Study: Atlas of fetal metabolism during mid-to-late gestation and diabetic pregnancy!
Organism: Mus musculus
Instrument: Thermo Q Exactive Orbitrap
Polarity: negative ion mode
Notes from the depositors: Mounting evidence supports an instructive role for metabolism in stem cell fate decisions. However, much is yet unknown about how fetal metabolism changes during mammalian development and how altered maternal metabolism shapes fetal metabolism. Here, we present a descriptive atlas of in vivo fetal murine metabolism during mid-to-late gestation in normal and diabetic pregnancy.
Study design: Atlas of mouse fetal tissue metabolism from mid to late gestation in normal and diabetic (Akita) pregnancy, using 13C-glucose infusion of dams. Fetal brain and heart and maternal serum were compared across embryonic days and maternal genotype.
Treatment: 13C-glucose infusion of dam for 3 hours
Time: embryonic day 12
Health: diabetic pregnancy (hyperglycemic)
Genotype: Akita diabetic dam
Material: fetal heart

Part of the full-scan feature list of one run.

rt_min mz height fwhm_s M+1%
9.51 184.9664 5.5e4 52 -
9.51 665.2116 4.9e4 26 32
9.51 94.9914 3.5e4 101 -
9.51 283.0223 3.4e4 17 -
9.51 206.9801 3.4e4 23 -
9.51 135.0324 3.3e4 30 -
9.51 265.0705 2.7e4 13 -
9.51 391.0247 2.0e4 16 -
9.51 364.0804 1.8e4 13 -
9.51 135.0492 1.8e4 27 -
9.51 440.0823 1.4e4 17 -
9.51 241.0104 1.3e4 13 -
9.51 576.0815 1.1e4 13 -
9.56 536.0661 1.1e5 17 -
9.56 178.9017 6.4e4 54 -
9.56 176.0184 4.3e4 20 -
9.56 197.0190 3.4e4 27 -
9.56 126.0015 1.6e4 16 -
9.56 384.0311 1.5e4 13 -
9.56 166.9738 1.4e4 13 -
9.56 95.0234 1.4e4 30 -
9.62 362.0491 1.8e5 20 16
9.62 189.0390 6.3e4 20 -
9.62 319.0420 6.2e4 33 -
9.62 178.0446 3.0e4 20 -
9.62 181.0240 2.6e4 37 -
9.62 138.0292 1.4e4 17 -
9.62 125.0591 1.2e4 241 -
9.62 372.0337 1.1e4 13 -
9.62 361.1488 1.1e4 77 -
9.67 176.0378 1.4e5 20 -
9.67 467.0420 1.3e5 17 34
9.67 402.9929 6.9e4 20 -
9.67 177.0414 6.7e4 20 -
9.67 456.0195 4.4e4 17 -
9.67 473.0620 3.5e4 17 -
9.67 182.9292 3.5e4 70 -
9.67 470.0511 2.7e4 13 -
9.67 489.0241 2.1e4 23 -
9.67 102.0625 1.9e4 614 -
9.67 85.0027 1.6e4 395 -
9.67 473.1177 1.4e4 17 -
9.67 163.0134 1.0e4 30 -
9.67 297.1516 9.3e3 41 -
9.73 505.9858 2.1e5 31 12
9.73 519.0494 2.1e5 13 45
9.73 356.9978 1.5e5 20 27
9.73 160.9605 1.4e5 24 9
9.73 525.0696 1.3e5 13 28
9.73 522.0593 9.9e4 13 42
9.73 317.0975 8.9e4 17 -
9.73 521.0559 8.7e4 13 -
9.73 154.9969 8.6e4 23 -
9.73 281.0031 7.7e4 24 28
9.73 182.9544 7.5e4 139 -
9.73 182.9369 6.9e4 17 -
9.73 220.9818 6.5e4 24 22
9.73 527.9535 6.2e4 31 24
9.73 470.1079 5.3e4 20 32
9.73 162.9671 5.1e4 24 -
9.73 363.0179 5.1e4 20 -
9.73 541.0317 4.6e4 17 -
9.73 524.0661 4.4e4 13 -
9.73 263.4742 4.2e4 31 -
9.73 336.9984 3.5e4 17 -
9.73 360.0079 3.4e4 20 -
9.73 547.0522 3.4e4 13 -
9.73 231.0860 3.3e4 27 -
9.73 542.0352 2.9e4 13 -
9.73 287.0231 2.8e4 20 -
9.73 544.0416 2.8e4 14 -
9.73 236.9470 2.7e4 20 -
9.73 220.9693 2.7e4 20 -
9.73 138.9785 2.5e4 24 -
9.73 184.9513 2.5e4 306 -
9.73 528.0796 2.5e4 13 -
9.73 313.0335 2.5e4 96 -
9.73 543.0385 2.3e4 13 -
9.73 267.0454 2.2e4 13 -
9.73 393.1069 1.7e4 14 -
9.73 476.1280 1.6e4 14 -
9.73 200.0021 1.6e4 110 -
9.73 400.9614 1.6e4 24 -
9.73 381.9896 1.5e4 20 -
9.73 96.9647 1.2e4 17 -
9.73 226.1072 1.0e4 24 -
9.73 140.9851 9.7e3 13 -
9.73 96.9784 8.0e3 27 -
9.79 116.9269 1.3e5 27 -
9.79 78.9574 9.3e4 31 -
9.79 194.9044 8.5e4 27 -
9.79 378.9795 6.7e4 24 25
9.79 212.9531 5.5e4 24 -
9.79 155.0080 3.6e4 20 -
9.79 225.0138 3.6e4 44 -
9.79 176.9344 2.0e4 57 -
9.79 384.9995 1.9e4 20 -
9.79 224.9952 1.8e4 20 -
9.79 742.0654 1.7e4 14 -
9.79 492.0903 1.6e4 20 -
9.79 284.0132 1.5e4 17 -
9.79 215.9633 1.5e4 20 -
9.79 406.0909 1.5e4 14 -
9.79 197.0077 1.4e4 30 -
9.79 227.0185 8.9e3 17 -
9.84 223.0233 1.3e5 28 10
9.84 208.0237 8.3e4 21 -
9.84 215.0547 5.6e4 34 -
9.84 349.0525 4.1e4 21 -
9.84 274.1397 3.8e4 17 -
9.84 179.0084 3.5e4 24 -
9.84 235.0234 3.2e4 21 -
9.84 136.0136 2.9e4 24 -
9.84 165.0288 1.7e4 21 -
9.84 249.0142 1.6e4 34 -
9.84 179.0336 1.4e4 27 -
9.90 118.9969 6.9e4 37 -
9.90 241.0583 6.8e4 37 -
9.90 149.0074 4.0e4 31 -
9.90 224.0187 3.4e4 24 -
9.90 216.9271 2.5e4 50 -
9.90 136.9479 1.6e4 47 -
9.90 703.1685 1.3e4 14 -
9.90 206.0081 1.2e4 14 -
9.90 166.0763 9.5e3 37 -
9.96 285.0716 1.1e5 17 -
9.96 172.9564 8.0e4 17 -
9.96 188.9378 6.8e4 21 -
9.96 184.9663 6.5e4 27 -
9.96 158.9424 5.4e4 24 -
9.96 325.0638 5.2e4 14 -
9.96 401.0584 4.5e4 17 -
9.96 151.0364 3.9e4 17 -
9.96 224.9144 3.9e4 21 -
9.96 154.9734 3.4e4 17 -
9.96 174.9454 3.0e4 64 -
9.96 194.9448 2.9e4 57 -
9.96 228.9307 2.8e4 21 -
9.96 204.9117 2.7e4 17 -
9.96 286.0119 2.6e4 50 -
9.96 192.9181 2.4e4 34 -
9.96 643.1138 1.9e4 14 -
9.96 310.0643 1.9e4 14 -
9.96 180.9565 1.7e4 14 -
9.96 272.0177 1.6e4 27 -
9.96 130.0312 1.6e4 14 -
9.96 307.9939 1.3e4 17 -
9.96 215.0460 1.3e4 57 -
9.96 250.9465 1.2e4 14 -
9.96 238.9095 1.2e4 47 -
9.96 237.0391 1.1e4 14 -
9.96 148.0317 1.0e4 14 -
9.96 174.9162 9.1e3 24 -
9.96 242.1022 9.1e3 21 -
10.02 146.0442 1.7e5 21 8
10.02 190.0342 1.5e5 17 -
10.02 182.0080 1.2e5 37 -
10.02 326.9792 5.4e4 17 -
10.02 222.9136 3.4e4 24 -
10.02 168.9795 2.6e4 24 -
10.02 206.9485 2.2e4 31 -
10.02 290.0281 2.0e4 34 -
10.02 176.9406 1.8e4 44 -
10.02 187.0233 1.5e4 24 -
10.02 99.0069 1.3e4 24 -
10.02 243.0861 1.0e4 41 -
10.02 172.0237 9.6e3 27 -
10.02 187.0595 9.5e3 17 -
10.07 338.0649 1.7e5 17 -
10.07 217.0704 7.3e4 21 -
10.07 211.9950 3.0e4 17 -
10.07 311.0484 2.4e4 13 -
10.07 222.9984 2.2e4 28 -
10.07 205.0130 2.0e4 21 -
10.07 154.0130 1.9e4 14 -
10.07 665.1528 1.5e4 13 -
10.07 268.0701 1.0e4 24 -
10.07 296.2580 9.1e3 97 -
10.13 271.0561 2.0e5 13 -
10.13 236.0222 1.3e5 13 -
10.13 655.1066 1.3e5 16 24
10.13 822.2294 6.1e4 20 36
10.13 313.0027 3.8e4 40 -
10.13 251.0550 3.2e4 20 -
10.13 671.0740 3.0e4 16 -
10.13 677.0884 3.0e4 16 -
10.13 753.0798 2.9e4 23 -
10.13 144.0285 2.7e4 16 -
10.13 644.1144 1.9e4 17 -
10.13 844.2106 1.9e4 16 -
10.13 245.0656 1.3e4 14 -
10.13 249.0029 1.2e4 41 -
10.13 132.9655 8.8e3 47 -
10.13 144.1094 8.4e3 107 -
10.19 165.0388 2.1e5 33 6
10.19 709.1144 1.2e5 26 25
10.19 731.0979 7.9e4 23 33
10.19 306.0657 7.6e4 17 19
10.19 649.0929 6.3e4 20 42
10.19 667.0616 5.0e4 20 63
